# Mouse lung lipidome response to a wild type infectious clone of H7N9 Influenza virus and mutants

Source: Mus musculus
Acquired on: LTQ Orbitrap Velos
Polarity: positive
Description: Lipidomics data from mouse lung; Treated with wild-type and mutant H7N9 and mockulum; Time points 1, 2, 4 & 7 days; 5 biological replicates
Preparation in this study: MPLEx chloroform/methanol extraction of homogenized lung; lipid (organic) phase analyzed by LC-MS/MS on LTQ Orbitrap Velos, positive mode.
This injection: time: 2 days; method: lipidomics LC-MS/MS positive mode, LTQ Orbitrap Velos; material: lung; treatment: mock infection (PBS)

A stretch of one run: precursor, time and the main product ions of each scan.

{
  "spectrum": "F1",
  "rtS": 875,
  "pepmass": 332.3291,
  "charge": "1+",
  "peak_list": [[119.0183, 776], [136.0712, 67], [212.1544, 999], [212.9909, 43], [214.2061, 246], [269.1784, 45], [287.1821, 113], [290.2503, 83], [314.1418, 42], [315.2600, 96]]
}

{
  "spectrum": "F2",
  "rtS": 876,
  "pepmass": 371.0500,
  "peak_list": [[129.0025, 197], [147.0368, 215], [194.9451, 190], [241.0904, 218], [259.1255, 738], [294.9339, 88], [310.9329, 105], [328.9738, 999], [353.1761, 359], [355.0529, 335]]
}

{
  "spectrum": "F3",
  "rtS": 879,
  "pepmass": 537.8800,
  "peak_list": [[281.0479, 142], [281.9902, 97], [283.0104, 126], [477.7034, 90], [478.8163, 109], [504.0516, 253], [505.0926, 473], [519.4636, 86], [520.1655, 671], [521.1307, 999]]
}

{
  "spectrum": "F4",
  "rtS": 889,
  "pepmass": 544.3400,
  "peak_list": [[184.0505, 266], [463.4301, 41], [481.3596, 57], [499.2707, 176], [526.3949, 999], [527.4271, 34]]
}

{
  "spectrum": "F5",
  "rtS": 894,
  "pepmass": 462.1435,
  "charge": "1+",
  "peak_list": [[95.9899, 134], [100.1115, 999], [325.1380, 117], [327.2837, 126], [341.0153, 307], [341.3021, 200], [359.0255, 462], [406.1231, 174], [435.9626, 124], [447.1325, 131]]
}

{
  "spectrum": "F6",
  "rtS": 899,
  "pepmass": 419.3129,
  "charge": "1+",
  "peak_list": [[127.0601, 556], [149.0193, 127], [265.2796, 159], [274.3232, 144], [275.1362, 999], [293.1972, 383], [356.1738, 70], [374.3016, 79], [401.3641, 352], [402.3275, 73]]
}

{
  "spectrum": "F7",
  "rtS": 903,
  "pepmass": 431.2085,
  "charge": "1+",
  "peak_list": [[95.0252, 70], [98.9836, 126], [140.9857, 30], [161.0716, 73], [208.9516, 29], [225.0424, 270], [225.0659, 108], [281.1285, 22], [337.1906, 49], [431.2083, 999]]
}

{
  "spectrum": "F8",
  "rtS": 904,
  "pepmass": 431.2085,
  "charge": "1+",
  "peak_list": [[161.0435, 109], [225.0105, 999], [236.9904, 89], [311.2902, 86], [318.8493, 280], [320.8795, 598], [337.2047, 230], [343.1245, 131], [375.2493, 121], [413.2709, 74]]
}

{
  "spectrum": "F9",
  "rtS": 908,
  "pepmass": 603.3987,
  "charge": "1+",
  "peak_list": [[263.3120, 32], [265.2963, 21], [267.2270, 20], [319.2889, 42], [518.3108, 523], [544.2986, 26], [545.3502, 999], [585.4086, 49], [586.4883, 31]]
}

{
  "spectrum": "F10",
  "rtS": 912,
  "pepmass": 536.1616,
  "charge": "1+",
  "peak_list": [[149.0439, 548], [167.0544, 119], [221.0827, 114], [223.0619, 106], [281.0494, 781], [299.0599, 999], [344.9741, 224], [359.0261, 167], [415.0341, 450], [417.8545, 103]]
}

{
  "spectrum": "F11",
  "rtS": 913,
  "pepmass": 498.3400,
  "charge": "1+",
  "peak_list": [[104.1063, 43], [184.0721, 999], [185.0757, 384], [186.0765, 318], [480.3327, 31]]
}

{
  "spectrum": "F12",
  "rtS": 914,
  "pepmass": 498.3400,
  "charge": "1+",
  "peak_list": [[184.0287, 760], [185.0038, 362], [186.0305, 307], [417.3079, 21], [435.3084, 50], [453.4725, 56], [478.3806, 50], [480.3710, 999], [481.3816, 67]]
}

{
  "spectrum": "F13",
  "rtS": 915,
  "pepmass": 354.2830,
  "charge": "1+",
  "peak_list": [[103.0425, 999], [174.2171, 22], [175.0634, 675], [266.8664, 22], [308.1958, 32], [309.2866, 54], [336.4122, 117], [337.2278, 387]]
}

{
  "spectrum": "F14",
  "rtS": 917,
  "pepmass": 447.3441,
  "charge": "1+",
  "peak_list": [[141.0456, 905], [289.1092, 978], [307.2011, 509], [335.3516, 153], [353.1896, 579], [391.1793, 999], [392.1989, 175], [429.3033, 309], [431.0989, 925], [447.3478, 311]]
}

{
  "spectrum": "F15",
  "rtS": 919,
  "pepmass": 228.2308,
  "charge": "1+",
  "peak_list": [[102.0821, 109], [155.0490, 99], [168.1525, 143], [169.0518, 101], [183.2089, 97], [186.2267, 224], [192.1030, 206], [193.2383, 364], [210.1208, 999], [211.1900, 622]]
}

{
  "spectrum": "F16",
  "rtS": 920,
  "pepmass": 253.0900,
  "peak_list": [[59.0443, 131], [141.0840, 62], [168.9513, 52], [193.0418, 133], [194.9825, 298], [207.2537, 214], [211.0011, 392], [217.1248, 140], [235.1231, 999], [236.1583, 58]]
}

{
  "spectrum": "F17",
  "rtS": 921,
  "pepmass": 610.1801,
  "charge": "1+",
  "peak_list": [[149.0439, 160], [184.0723, 80], [221.0829, 265], [239.0933, 123], [281.0495, 140], [285.0078, 290], [299.0599, 190], [355.0677, 999], [400.9820, 106], [415.0344, 104]]
}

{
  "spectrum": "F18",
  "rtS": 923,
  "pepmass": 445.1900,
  "peak_list": [[215.0838, 88], [241.1917, 184], [271.2201, 269], [279.2345, 71], [333.1028, 130], [335.2213, 516], [341.2296, 61], [353.2169, 76], [389.1700, 737], [429.1185, 999]]
}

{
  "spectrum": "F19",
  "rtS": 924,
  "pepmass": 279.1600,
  "peak_list": [[148.9514, 241], [167.1117, 80], [205.0382, 999], [219.2550, 41], [223.1809, 72], [233.2010, 33], [243.1714, 65], [244.2361, 30], [261.1965, 268], [262.1459, 100]]
}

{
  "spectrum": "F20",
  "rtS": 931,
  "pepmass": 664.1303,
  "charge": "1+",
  "peak_list": [[479.4819, 158], [551.3911, 172], [552.5089, 231], [607.5167, 491], [608.4417, 999], [619.4410, 203], [621.5516, 701], [645.6559, 197], [646.4734, 488], [647.5012, 683]]
}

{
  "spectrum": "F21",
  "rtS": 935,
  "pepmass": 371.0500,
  "peak_list": [[116.9673, 144], [118.9829, 20], [159.0137, 24], [192.8962, 21], [195.0346, 999], [268.9481, 84], [310.9948, 102], [329.0053, 101], [353.0412, 43], [371.0521, 63]]
}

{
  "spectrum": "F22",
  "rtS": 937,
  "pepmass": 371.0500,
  "peak_list": [[129.0728, 216], [147.0267, 127], [195.0316, 226], [241.1798, 190], [259.1533, 579], [294.9086, 74], [326.1961, 77], [329.0245, 999], [353.1509, 352], [355.1118, 350]]
}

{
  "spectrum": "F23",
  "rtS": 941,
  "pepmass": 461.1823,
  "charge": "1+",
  "peak_list": [[271.1452, 54], [279.0863, 29], [289.2137, 29], [335.1701, 203], [349.0430, 37], [405.0947, 209], [433.1129, 999], [434.0273, 28], [442.4113, 34], [443.2509, 140]]
}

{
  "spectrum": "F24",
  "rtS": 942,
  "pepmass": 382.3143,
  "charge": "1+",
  "peak_list": [[103.0694, 999], [125.1218, 36], [175.1183, 495], [251.1519, 53], [319.1944, 67], [322.2040, 65], [337.2639, 285], [346.2626, 52], [364.3186, 531], [365.3142, 168]]
}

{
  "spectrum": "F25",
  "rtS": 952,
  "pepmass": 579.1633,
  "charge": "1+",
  "peak_list": [[279.0957, 39], [335.1464, 80], [433.1767, 116], [497.2215, 25], [523.1312, 118], [549.1695, 999], [549.8637, 60], [561.2182, 44]]
}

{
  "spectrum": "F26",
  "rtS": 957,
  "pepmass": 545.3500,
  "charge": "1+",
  "peak_list": [[104.1065, 430], [105.1095, 116], [146.9807, 844], [184.0716, 999], [185.0756, 261], [302.8491, 57], [328.8525, 57], [340.2907, 409], [485.2591, 122], [486.2634, 452]]
}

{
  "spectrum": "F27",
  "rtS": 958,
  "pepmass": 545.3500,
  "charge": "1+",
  "peak_list": [[184.0763, 126], [359.2940, 49], [482.4207, 108], [485.2823, 191], [486.3310, 999], [487.2772, 79], [499.7031, 70], [500.3745, 338], [527.4004, 784], [528.3271, 387]]
}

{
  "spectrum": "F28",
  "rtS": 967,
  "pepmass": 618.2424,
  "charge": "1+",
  "peak_list": [[225.9659, 210], [288.9419, 25], [305.9662, 89], [345.9873, 32], [478.3943, 262], [573.3257, 62], [574.4409, 999], [575.2719, 33], [600.2812, 237], [601.3201, 51]]
}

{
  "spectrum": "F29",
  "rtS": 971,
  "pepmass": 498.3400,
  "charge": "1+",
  "peak_list": [[104.1065, 498], [105.1098, 175], [184.0721, 999], [185.0757, 412], [186.0765, 318], [315.2777, 23], [480.3321, 108], [498.3430, 212]]
}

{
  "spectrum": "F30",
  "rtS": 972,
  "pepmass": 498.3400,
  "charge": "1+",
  "peak_list": [[104.0775, 94], [105.0501, 33], [183.9997, 314], [184.9915, 139], [185.9862, 70], [478.4103, 48], [479.3730, 628], [480.3641, 999], [481.4064, 27]]
}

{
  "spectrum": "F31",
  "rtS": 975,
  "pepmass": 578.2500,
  "peak_list": [[294.0650, 26], [321.9661, 541], [324.0634, 36], [488.2658, 117], [518.3419, 161], [520.3839, 39], [532.3701, 26], [560.2448, 999], [561.2945, 55], [569.8618, 63]]
}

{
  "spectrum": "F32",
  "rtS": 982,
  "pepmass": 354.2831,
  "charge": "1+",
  "peak_list": [[103.0530, 999], [175.0948, 778], [309.2614, 44], [336.3071, 109], [337.2375, 369]]
}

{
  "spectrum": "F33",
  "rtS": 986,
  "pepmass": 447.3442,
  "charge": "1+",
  "peak_list": [[85.1087, 183], [141.0673, 666], [289.0862, 999], [307.1696, 416], [335.0988, 94], [391.1564, 83], [402.2030, 131], [429.3191, 280], [430.2494, 102], [431.1660, 786]]
}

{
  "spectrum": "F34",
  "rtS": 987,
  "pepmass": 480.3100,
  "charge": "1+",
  "peak_list": [[104.1061, 56], [124.9992, 179], [163.0140, 279], [164.0172, 66], [165.0193, 84], [181.0257, 93], [184.0725, 81], [420.2575, 524], [420.8522, 57], [421.2592, 999]]
}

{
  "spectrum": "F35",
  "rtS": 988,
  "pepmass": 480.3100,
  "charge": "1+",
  "peak_list": [[339.3000, 999], [339.9118, 59], [420.3093, 85], [421.2724, 35], [435.3000, 22], [462.3755, 139]]
}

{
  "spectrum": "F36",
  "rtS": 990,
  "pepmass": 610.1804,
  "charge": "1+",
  "peak_list": [[149.0439, 176], [184.0721, 139], [221.0828, 277], [239.0935, 126], [281.0494, 132], [285.0079, 281], [299.0601, 191], [355.0677, 999], [400.9822, 120], [415.0343, 82]]
}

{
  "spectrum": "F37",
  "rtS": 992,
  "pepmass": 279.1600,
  "peak_list": [[149.0142, 193], [165.0634, 32], [167.0009, 115], [205.0021, 999], [219.1730, 36], [223.2154, 58], [243.1997, 51], [251.1715, 31], [261.1535, 350], [262.0783, 45]]
}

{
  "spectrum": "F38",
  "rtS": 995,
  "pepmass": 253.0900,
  "peak_list": [[137.1794, 54], [151.1787, 56], [193.0973, 179], [195.0259, 178], [197.1915, 88], [207.1843, 157], [210.9687, 616], [217.1404, 241], [225.1688, 83], [235.1540, 999]]
}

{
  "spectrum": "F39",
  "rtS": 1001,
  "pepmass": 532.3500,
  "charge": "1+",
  "peak_list": [[389.3703, 33], [390.2462, 38], [391.2835, 204], [431.2141, 204], [469.2832, 32], [486.4309, 33], [487.2951, 999], [487.9081, 55], [514.3710, 68], [515.4339, 44]]
}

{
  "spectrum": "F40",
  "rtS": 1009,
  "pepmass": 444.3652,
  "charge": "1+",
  "peak_list": [[144.9872, 100], [225.0799, 69], [239.0574, 114], [367.3246, 198], [381.3249, 236], [385.3040, 213], [399.3748, 241], [426.3668, 149], [427.3481, 111], [444.3698, 999]]
}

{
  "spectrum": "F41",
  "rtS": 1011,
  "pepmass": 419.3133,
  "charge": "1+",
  "peak_list": [[85.0869, 134], [127.0519, 642], [148.9873, 171], [265.2239, 133], [275.1418, 906], [293.2301, 362], [356.3515, 118], [374.2636, 99], [387.2625, 999], [401.2471, 377]]
}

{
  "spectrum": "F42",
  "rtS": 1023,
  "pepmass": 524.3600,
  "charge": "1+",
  "peak_list": [[184.0179, 340], [184.9746, 111], [186.0268, 47], [273.1354, 24], [479.3964, 27], [504.4671, 39], [505.3990, 999], [506.3762, 957], [507.3078, 24]]
}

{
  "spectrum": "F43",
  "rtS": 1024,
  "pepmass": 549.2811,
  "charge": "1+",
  "peak_list": [[184.0635, 209], [194.9939, 164], [489.4690, 200], [491.3096, 211], [493.1749, 367], [504.3489, 186], [530.7253, 248], [531.4080, 999], [532.4419, 277], [541.0099, 221]]
}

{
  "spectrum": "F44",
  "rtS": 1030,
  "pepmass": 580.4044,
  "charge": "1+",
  "peak_list": [[184.0132, 999], [465.2226, 127], [466.2609, 315], [517.3717, 160], [520.4602, 113], [521.3879, 98], [522.4103, 562], [524.2813, 361], [535.3723, 770], [562.4523, 476]]
}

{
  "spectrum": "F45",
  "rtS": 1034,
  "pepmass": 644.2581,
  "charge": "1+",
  "peak_list": [[225.9460, 172], [504.3405, 157], [563.5174, 32], [581.4122, 45], [599.4066, 34], [600.4720, 745], [608.2852, 63], [625.6557, 52], [626.2924, 999], [627.3662, 149]]
}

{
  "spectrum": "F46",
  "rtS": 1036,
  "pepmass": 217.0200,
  "peak_list": [[115.1152, 118], [129.1471, 234], [155.1243, 457], [157.0853, 486], [158.0590, 152], [173.0399, 665], [176.1170, 718], [189.0906, 163], [199.1288, 999], [200.1861, 131]]
}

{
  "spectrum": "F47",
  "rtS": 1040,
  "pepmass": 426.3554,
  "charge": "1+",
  "peak_list": [[247.2348, 138], [265.2257, 208], [269.1161, 180], [283.2329, 238], [297.1832, 182], [311.1816, 154], [367.2973, 999], [381.3201, 648], [408.3035, 164], [409.2973, 129]]
}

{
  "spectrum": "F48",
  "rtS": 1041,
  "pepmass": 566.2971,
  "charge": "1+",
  "peak_list": [[425.3814, 360], [463.2881, 999], [465.2794, 349], [503.4328, 607], [506.3858, 226], [507.3361, 201], [508.4263, 495], [521.4230, 526], [548.3914, 976], [549.4151, 222]]
}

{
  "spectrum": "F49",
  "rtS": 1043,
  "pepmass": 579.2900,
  "peak_list": [[409.2707, 50], [465.1948, 999], [465.9993, 46], [491.5027, 45], [519.5244, 72], [520.5864, 67], [521.3401, 114], [523.3143, 159], [561.4096, 340], [562.3966, 57]]
}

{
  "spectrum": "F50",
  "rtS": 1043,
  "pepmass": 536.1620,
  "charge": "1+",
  "peak_list": [[149.0439, 574], [167.0542, 128], [221.0829, 130], [223.0618, 102], [281.0494, 773], [299.0599, 999], [344.9741, 262], [359.0262, 170], [415.0340, 390], [417.8546, 114]]
}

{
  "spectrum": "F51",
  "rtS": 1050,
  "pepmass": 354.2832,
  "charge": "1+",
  "peak_list": [[103.0559, 999], [175.0508, 748], [267.0057, 26], [309.1969, 29], [336.3966, 125], [337.2643, 333]]
}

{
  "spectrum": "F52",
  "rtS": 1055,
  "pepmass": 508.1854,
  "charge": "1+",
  "peak_list": [[149.0441, 85], [223.0618, 439], [281.0495, 240], [297.0798, 84], [299.0598, 275], [339.2867, 67], [355.0665, 249], [367.2819, 999], [413.8085, 50], [427.9207, 48]]
}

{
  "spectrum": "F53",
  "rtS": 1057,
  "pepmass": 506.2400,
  "peak_list": [[365.3144, 285], [433.2990, 40], [443.3574, 60], [445.3806, 24], [446.3480, 113], [447.3593, 40], [461.3009, 125], [488.5321, 158], [489.2538, 999], [490.2368, 23]]
}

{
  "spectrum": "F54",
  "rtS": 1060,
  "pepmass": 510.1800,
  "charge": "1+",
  "peak_list": [[104.1063, 227], [184.0720, 999], [195.2480, 34], [223.0619, 60], [251.9756, 32], [255.2287, 44], [283.0437, 43], [299.0598, 39], [301.0518, 41], [357.0636, 44]]
}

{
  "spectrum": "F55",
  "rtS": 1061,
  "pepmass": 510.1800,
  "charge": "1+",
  "peak_list": [[149.0160, 57], [184.0204, 70], [223.0108, 55], [225.0821, 59], [299.0779, 90], [371.1926, 63], [373.0970, 267], [447.1601, 599], [465.0099, 999], [492.3853, 134]]
}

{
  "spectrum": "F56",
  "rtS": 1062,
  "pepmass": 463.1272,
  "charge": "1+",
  "peak_list": [[400.2992, 47], [417.2006, 49], [418.2130, 60], [419.2609, 77], [420.2352, 64], [427.3242, 51], [444.3693, 106], [445.2739, 460], [446.1009, 999], [454.5170, 60]]
}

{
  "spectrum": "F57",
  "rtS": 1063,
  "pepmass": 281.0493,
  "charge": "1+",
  "peak_list": [[123.0988, 46], [169.1525, 40], [190.1469, 35], [207.1489, 41], [221.1406, 55], [235.1618, 117], [245.2351, 269], [246.2268, 73], [263.1580, 999], [264.1628, 237]]
}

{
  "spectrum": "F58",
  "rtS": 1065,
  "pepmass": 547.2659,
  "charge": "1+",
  "peak_list": [[184.0336, 800], [407.3385, 48], [433.2494, 174], [443.3722, 77], [461.2610, 71], [485.3833, 92], [503.4018, 188], [529.5138, 167], [530.3853, 999], [531.4092, 206]]
}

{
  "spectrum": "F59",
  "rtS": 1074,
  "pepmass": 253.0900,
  "peak_list": [[155.1255, 61], [169.1284, 55], [193.0977, 141], [195.0486, 398], [197.1178, 69], [207.2250, 143], [211.0688, 611], [217.1770, 245], [235.1739, 999], [236.1633, 86]]
}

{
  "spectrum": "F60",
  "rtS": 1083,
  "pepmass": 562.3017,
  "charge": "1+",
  "peak_list": [[433.1817, 605], [461.4178, 602], [499.1877, 307], [502.3416, 282], [504.3487, 251], [507.2715, 436], [517.4443, 506], [543.6108, 307], [544.4490, 999], [545.4164, 524]]
}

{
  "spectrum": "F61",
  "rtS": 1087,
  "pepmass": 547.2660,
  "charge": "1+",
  "peak_list": [[184.0680, 114], [484.2755, 98], [487.3669, 167], [488.3758, 106], [489.2010, 158], [502.3251, 196], [512.3567, 96], [528.4723, 167], [529.3635, 999], [530.4286, 448]]
}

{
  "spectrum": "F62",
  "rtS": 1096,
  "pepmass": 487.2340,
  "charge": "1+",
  "peak_list": [[217.0240, 36], [235.0244, 597], [281.0194, 999], [431.1762, 170], [442.4349, 24], [469.2632, 36]]
}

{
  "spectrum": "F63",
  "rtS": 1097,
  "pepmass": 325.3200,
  "peak_list": [[193.1915, 82], [265.2313, 102], [267.2391, 85], [269.2939, 77], [279.2842, 91], [281.2350, 65], [289.2975, 165], [293.1945, 67], [307.2829, 999], [308.2687, 127]]
}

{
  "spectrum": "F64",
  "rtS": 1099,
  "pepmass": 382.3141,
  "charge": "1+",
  "peak_list": [[103.0320, 999], [175.0929, 657], [184.1724, 45], [300.2516, 47], [322.2990, 58], [323.2304, 72], [337.3570, 378], [346.3495, 107], [364.3204, 833], [365.2956, 230]]
}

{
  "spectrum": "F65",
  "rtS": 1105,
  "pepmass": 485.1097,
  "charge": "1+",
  "peak_list": [[204.1760, 25], [421.4366, 53], [422.4001, 38], [425.1855, 46], [439.3382, 84], [440.3638, 94], [449.3002, 38], [467.4011, 145], [468.3828, 49], [485.1149, 999]]
}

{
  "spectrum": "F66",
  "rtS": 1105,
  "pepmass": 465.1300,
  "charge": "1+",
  "peak_list": [[163.0507, 383], [193.0608, 476], [195.0402, 315], [213.0505, 999], [255.1697, 298], [257.0325, 652], [258.0363, 650], [259.0118, 900], [267.0802, 222], [331.1300, 473]]
}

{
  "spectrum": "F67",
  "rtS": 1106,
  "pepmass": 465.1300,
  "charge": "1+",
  "peak_list": [[256.9976, 427], [258.1021, 346], [259.0065, 669], [409.1222, 271], [419.3222, 479], [420.3100, 635], [433.2495, 200], [446.3618, 368], [447.3583, 999], [448.1694, 828]]
}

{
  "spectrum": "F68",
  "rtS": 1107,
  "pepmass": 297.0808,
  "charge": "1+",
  "peak_list": [[165.1720, 39], [233.1964, 39], [237.0542, 40], [251.2160, 75], [261.2842, 164], [265.2799, 32], [279.2213, 999], [280.1908, 64], [281.0494, 867], [281.7476, 33]]
}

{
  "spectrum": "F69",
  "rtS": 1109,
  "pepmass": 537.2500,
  "peak_list": [[149.0438, 315], [281.0494, 320], [282.0498, 351], [299.0599, 431], [300.0599, 525], [304.9021, 153], [322.9124, 275], [416.0346, 411], [419.8496, 472], [478.8622, 999]]
}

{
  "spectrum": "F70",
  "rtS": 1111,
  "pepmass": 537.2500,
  "peak_list": [[280.9801, 86], [281.9896, 123], [419.8149, 31], [477.8025, 37], [479.0392, 99], [504.1009, 325], [518.7194, 34], [520.0659, 999]]
}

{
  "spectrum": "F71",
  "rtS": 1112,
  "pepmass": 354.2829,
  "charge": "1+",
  "peak_list": [[103.0625, 999], [175.1078, 723], [266.9379, 65], [294.1386, 25], [309.2193, 50], [336.4158, 128], [337.2616, 371]]
}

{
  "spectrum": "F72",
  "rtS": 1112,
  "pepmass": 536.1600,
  "peak_list": [[149.0440, 500], [167.0544, 115], [221.0829, 118], [223.0623, 119], [281.0496, 800], [299.0601, 999], [344.9743, 136], [359.0266, 165], [415.0344, 596], [476.8675, 153]]
}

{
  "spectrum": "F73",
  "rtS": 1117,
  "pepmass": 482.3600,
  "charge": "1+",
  "peak_list": [[104.1064, 999], [124.9990, 38], [167.9787, 23], [184.0720, 202], [240.0981, 22], [421.2067, 56], [482.3562, 400]]
}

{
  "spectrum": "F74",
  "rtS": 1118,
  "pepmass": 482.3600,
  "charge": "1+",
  "peak_list": [[104.0621, 999], [168.0059, 28], [341.3455, 30], [419.3752, 78], [421.2183, 368], [422.1674, 62], [426.2917, 29], [437.4305, 169], [464.3661, 269], [465.4324, 935]]
}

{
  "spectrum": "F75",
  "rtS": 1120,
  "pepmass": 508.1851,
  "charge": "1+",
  "peak_list": [[148.9479, 83], [223.0232, 94], [297.1128, 209], [367.3591, 155], [371.0750, 374], [421.3547, 98], [445.1559, 626], [463.0458, 999], [490.3988, 245], [491.2990, 86]]
}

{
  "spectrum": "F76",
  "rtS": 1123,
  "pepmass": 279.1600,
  "peak_list": [[148.9659, 285], [167.0319, 75], [204.9970, 999], [207.1293, 24], [223.1792, 41], [237.1552, 34], [243.1860, 76], [251.2482, 42], [261.1254, 316], [262.1813, 27]]
}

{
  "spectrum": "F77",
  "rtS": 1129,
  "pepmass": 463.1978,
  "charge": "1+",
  "peak_list": [[161.0353, 65], [163.0508, 183], [177.0660, 84], [179.0454, 98], [193.0609, 460], [197.0561, 40], [211.0717, 76], [257.0320, 999], [419.2443, 33], [463.1954, 548]]
}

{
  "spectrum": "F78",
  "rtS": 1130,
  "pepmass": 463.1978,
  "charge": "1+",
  "peak_list": [[193.0263, 73], [197.0299, 50], [256.9692, 912], [400.1133, 66], [407.1965, 79], [418.3607, 65], [419.2476, 43], [427.1402, 47], [444.6839, 104], [445.9760, 999]]
}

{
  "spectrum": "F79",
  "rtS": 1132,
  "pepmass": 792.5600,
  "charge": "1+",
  "peak_list": [[605.6718, 154], [606.6519, 183], [607.6106, 999], [608.4296, 38], [651.5569, 38], [774.5244, 54]]
}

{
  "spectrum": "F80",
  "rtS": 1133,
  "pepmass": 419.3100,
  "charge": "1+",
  "peak_list": [[95.0858, 71], [100.1108, 100], [120.9156, 62], [149.0222, 679], [158.0619, 57], [192.1326, 71], [251.9619, 65], [282.2796, 62], [351.2925, 66], [360.8368, 999]]
}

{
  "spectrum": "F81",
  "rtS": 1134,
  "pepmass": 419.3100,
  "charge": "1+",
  "peak_list": [[127.0795, 422], [149.0292, 90], [255.2277, 61], [265.1995, 93], [266.2639, 999], [275.0779, 908], [293.1184, 337], [383.2906, 67], [401.2706, 346], [402.3929, 66]]
}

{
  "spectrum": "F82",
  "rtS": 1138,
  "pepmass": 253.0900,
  "peak_list": [[151.1664, 76], [175.2189, 55], [193.1207, 107], [195.0247, 301], [197.2076, 81], [207.2027, 80], [211.1142, 519], [217.2551, 155], [235.2002, 999], [236.2018, 50]]
}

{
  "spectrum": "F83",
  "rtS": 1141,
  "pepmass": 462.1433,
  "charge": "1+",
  "peak_list": [[377.3363, 47], [399.3696, 46], [401.3371, 73], [404.2363, 20], [417.2838, 94], [418.2941, 145], [419.3234, 91], [443.4683, 50], [444.4377, 137], [445.1775, 999]]
}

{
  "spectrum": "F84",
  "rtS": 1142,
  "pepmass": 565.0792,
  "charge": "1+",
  "peak_list": [[183.9881, 415], [371.1047, 999], [502.4067, 97], [505.4670, 182], [507.2683, 111], [519.5193, 93], [529.3616, 120], [546.6128, 294], [547.4477, 410], [548.3841, 181]]
}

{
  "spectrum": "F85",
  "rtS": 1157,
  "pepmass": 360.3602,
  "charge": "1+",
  "peak_list": [[91.0313, 19], [119.0520, 521], [240.2256, 747], [241.0848, 27], [242.2502, 176], [297.1525, 33], [315.1465, 100], [342.3261, 31], [343.1747, 39], [360.3629, 999]]
}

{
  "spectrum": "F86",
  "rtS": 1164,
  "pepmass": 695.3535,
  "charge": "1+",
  "peak_list": [[184.0941, 225], [510.4467, 220], [597.6436, 379], [610.4055, 999], [632.3112, 173], [635.4592, 206], [651.5897, 163], [676.6609, 370], [677.4907, 739], [678.5276, 150]]
}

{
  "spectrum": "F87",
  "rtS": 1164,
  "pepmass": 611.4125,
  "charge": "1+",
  "peak_list": [[149.0439, 203], [221.0826, 301], [222.0833, 155], [281.0499, 140], [285.0079, 303], [286.0078, 188], [299.0597, 183], [300.0605, 142], [355.0674, 690], [356.0681, 999]]
}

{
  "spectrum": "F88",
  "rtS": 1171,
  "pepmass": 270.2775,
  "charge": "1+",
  "peak_list": [[158.1273, 999], [194.9529, 21], [211.1375, 26], [224.2852, 36], [226.9373, 31], [228.1849, 49], [235.1885, 38], [252.2828, 514], [253.2215, 295]]
}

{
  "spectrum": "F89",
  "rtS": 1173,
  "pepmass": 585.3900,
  "peak_list": [[133.0844, 33], [163.1105, 25], [219.1727, 823], [220.1760, 999], [221.1792, 393], [529.1871, 27]]
}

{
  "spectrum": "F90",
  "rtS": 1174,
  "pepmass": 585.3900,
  "peak_list": [[219.0812, 851], [220.0985, 999], [221.0730, 499], [456.1569, 68], [511.4511, 44], [512.2231, 49], [529.2945, 59], [567.4702, 75], [568.4243, 190], [585.3987, 39]]
}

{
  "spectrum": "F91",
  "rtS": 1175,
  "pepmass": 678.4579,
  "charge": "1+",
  "peak_list": [[133.0850, 135], [150.8436, 58], [161.8909, 59], [184.0719, 999], [185.0960, 126], [290.0756, 63], [291.2318, 93], [339.1491, 55], [476.4723, 57], [643.8499, 65]]
}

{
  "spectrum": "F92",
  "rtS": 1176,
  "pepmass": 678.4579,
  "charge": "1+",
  "peak_list": [[184.0495, 49], [493.5191, 68], [615.5929, 27], [620.4808, 999], [621.3882, 32], [622.3804, 22], [633.4366, 41], [634.4083, 59], [660.5879, 95], [661.5756, 220]]
}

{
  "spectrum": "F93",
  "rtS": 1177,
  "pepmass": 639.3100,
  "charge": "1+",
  "peak_list": [[337.0210, 34], [338.0246, 39], [393.0838, 47], [394.0876, 75], [395.0887, 71], [526.1800, 152], [527.1823, 332], [582.2424, 236], [583.2448, 999], [639.3065, 143]]
}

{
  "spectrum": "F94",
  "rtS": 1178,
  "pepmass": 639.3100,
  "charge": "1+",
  "peak_list": [[526.2883, 30], [527.2713, 23], [581.4717, 157], [582.3616, 999], [583.2570, 654], [584.0215, 38]]
}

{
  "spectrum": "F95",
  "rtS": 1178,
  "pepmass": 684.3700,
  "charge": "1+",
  "peak_list": [[341.0069, 27], [355.0449, 31], [429.0739, 185], [637.3748, 23], [638.3315, 281], [639.3223, 999], [639.9501, 54]]
}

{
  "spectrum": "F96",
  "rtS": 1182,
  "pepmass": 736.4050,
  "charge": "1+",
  "peak_list": [[184.0041, 999], [184.9573, 246], [186.0416, 65], [551.5974, 413], [637.3104, 404], [638.5079, 33], [673.5839, 31], [676.4506, 50], [717.6566, 66], [718.7415, 248]]
}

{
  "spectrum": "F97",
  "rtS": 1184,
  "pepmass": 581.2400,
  "peak_list": [[147.1162, 20], [239.0458, 26], [295.1082, 17], [337.0226, 111], [393.0849, 225], [394.0883, 24], [469.1155, 106], [525.1775, 657], [526.1815, 128], [581.2400, 999]]
}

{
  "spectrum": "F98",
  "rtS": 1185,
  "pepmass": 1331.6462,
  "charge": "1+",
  "peak_list": [[651.6210, 428], [1056.6614, 793], [1059.1808, 566], [1069.4652, 505], [1113.7317, 999], [1161.4388, 521], [1191.9291, 997], [1244.9729, 977], [1297.9093, 422], [1303.8307, 722]]
}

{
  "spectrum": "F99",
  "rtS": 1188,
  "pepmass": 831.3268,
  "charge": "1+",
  "peak_list": [[97.0992, 44], [116.9672, 405], [154.1766, 45], [184.0721, 585], [185.0762, 49], [195.0346, 999], [207.9968, 81], [449.5057, 45], [525.1545, 95], [694.0805, 44]]
}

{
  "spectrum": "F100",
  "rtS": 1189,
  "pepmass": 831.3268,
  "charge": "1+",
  "peak_list": [[194.9891, 999], [645.5745, 96], [646.5225, 121], [732.5341, 83], [743.4456, 88], [771.6323, 61], [786.4092, 31], [795.6729, 34], [812.6292, 92], [813.5597, 147]]
}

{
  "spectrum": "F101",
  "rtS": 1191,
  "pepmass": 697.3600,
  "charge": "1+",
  "peak_list": [[364.9318, 22], [512.4880, 61], [573.6727, 48], [599.6527, 184], [637.3599, 999], [638.4667, 63], [639.6242, 22], [659.3748, 32], [679.5462, 118], [680.5714, 34]]
}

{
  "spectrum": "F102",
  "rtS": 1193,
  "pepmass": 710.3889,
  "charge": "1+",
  "peak_list": [[492.1845, 371], [525.4437, 600], [623.4153, 324], [637.4248, 665], [647.7023, 452], [650.0679, 477], [665.5704, 579], [669.4382, 380], [692.5154, 999], [693.4519, 367]]
}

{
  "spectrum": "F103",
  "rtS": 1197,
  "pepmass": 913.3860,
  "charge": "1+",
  "peak_list": [[649.7780, 169], [728.7008, 503], [815.3967, 138], [825.6382, 586], [826.5974, 370], [828.6809, 345], [868.7821, 134], [877.5442, 248], [895.4672, 999], [896.5912, 138]]
}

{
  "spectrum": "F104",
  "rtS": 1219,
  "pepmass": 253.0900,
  "peak_list": [[175.0632, 47], [179.1822, 105], [192.9791, 245], [194.9710, 435], [207.1980, 215], [210.9734, 599], [217.2192, 203], [225.1481, 44], [235.1600, 999], [236.1549, 41]]
}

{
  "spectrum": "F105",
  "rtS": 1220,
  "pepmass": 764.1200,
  "peak_list": [[184.0721, 999], [185.0758, 128], [186.0764, 43], [199.1208, 25], [244.2988, 26], [343.1954, 33], [350.9532, 32], [365.9271, 25], [485.5009, 25], [585.9311, 27]]
}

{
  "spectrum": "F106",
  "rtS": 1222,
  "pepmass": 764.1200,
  "peak_list": [[184.1125, 633], [185.0105, 163], [479.3273, 140], [578.6190, 699], [579.6261, 999], [623.5996, 329], [719.4171, 184], [745.6315, 327], [746.6798, 796], [747.5635, 127]]
}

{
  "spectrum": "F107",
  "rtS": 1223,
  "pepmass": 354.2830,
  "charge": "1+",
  "peak_list": [[103.0555, 999], [175.0404, 679], [267.0017, 34], [309.2922, 34], [319.2937, 23], [336.3602, 117], [337.2397, 466]]
}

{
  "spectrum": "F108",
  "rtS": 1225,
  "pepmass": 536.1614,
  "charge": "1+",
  "peak_list": [[149.0438, 569], [167.0541, 125], [221.0827, 134], [281.0492, 757], [299.0598, 999], [341.0152, 103], [344.9738, 220], [359.0254, 160], [415.0340, 455], [476.8667, 105]]
}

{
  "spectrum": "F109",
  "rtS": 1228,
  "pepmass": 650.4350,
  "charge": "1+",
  "peak_list": [[184.0227, 999], [465.4764, 51], [496.4648, 27], [520.3928, 32], [551.4965, 24], [587.5554, 63], [590.3611, 58], [605.4997, 73], [606.5312, 57], [632.5055, 109]]
}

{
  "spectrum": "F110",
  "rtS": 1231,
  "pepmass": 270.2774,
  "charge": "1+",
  "peak_list": [[142.1365, 22], [158.1118, 999], [195.1430, 26], [212.1030, 23], [224.9630, 36], [228.2236, 49], [235.1873, 29], [252.1783, 469], [253.1830, 261]]
}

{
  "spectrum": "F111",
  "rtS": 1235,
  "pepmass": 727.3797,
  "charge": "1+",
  "peak_list": [[219.1134, 128], [231.1822, 135], [629.5344, 112], [664.4314, 21], [667.5879, 39], [668.5226, 40], [669.3674, 999], [670.4282, 21], [709.4711, 57], [710.6859, 21]]
}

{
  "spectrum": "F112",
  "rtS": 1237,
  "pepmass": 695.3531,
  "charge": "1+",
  "peak_list": [[543.5415, 615], [571.5862, 439], [594.4781, 340], [597.6224, 999], [611.0619, 271], [632.6838, 289], [635.4077, 378], [660.6970, 296], [677.6194, 892], [678.4822, 583]]
}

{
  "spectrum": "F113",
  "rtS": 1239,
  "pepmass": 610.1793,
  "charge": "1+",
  "peak_list": [[149.0438, 151], [184.0720, 117], [221.0827, 251], [239.0932, 131], [281.0493, 151], [285.0078, 280], [299.0599, 199], [355.0674, 999], [400.9827, 112], [415.0338, 107]]
}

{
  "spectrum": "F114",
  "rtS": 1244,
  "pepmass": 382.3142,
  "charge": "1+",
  "peak_list": [[103.0447, 999], [175.1165, 566], [294.2306, 58], [319.2086, 94], [322.1814, 73], [337.2737, 397], [338.2072, 85], [346.4266, 85], [364.3087, 583], [365.2738, 261]]
}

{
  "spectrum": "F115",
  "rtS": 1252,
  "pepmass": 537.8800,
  "peak_list": [[149.0440, 126], [263.8999, 121], [299.0600, 124], [300.0604, 104], [304.9022, 226], [322.9128, 378], [360.8371, 261], [419.8502, 999], [453.8540, 125], [478.8627, 518]]
}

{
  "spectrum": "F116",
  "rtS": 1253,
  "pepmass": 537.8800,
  "peak_list": [[281.0463, 91], [282.0623, 86], [283.1615, 154], [419.8990, 85], [478.8564, 120], [504.1666, 183], [505.1212, 353], [519.4604, 150], [520.2401, 556], [521.1705, 999]]
}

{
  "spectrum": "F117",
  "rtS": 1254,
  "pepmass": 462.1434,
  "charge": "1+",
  "peak_list": [[399.3641, 75], [402.1710, 28], [417.3027, 82], [444.4732, 122], [445.1367, 999], [445.7901, 49]]
}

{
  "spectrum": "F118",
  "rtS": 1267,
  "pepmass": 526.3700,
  "peak_list": [[104.1064, 482], [105.1097, 177], [184.0721, 999], [185.0757, 367], [186.0764, 276], [199.1318, 28], [283.2621, 35], [470.1190, 37], [508.3630, 140], [526.3736, 472]]
}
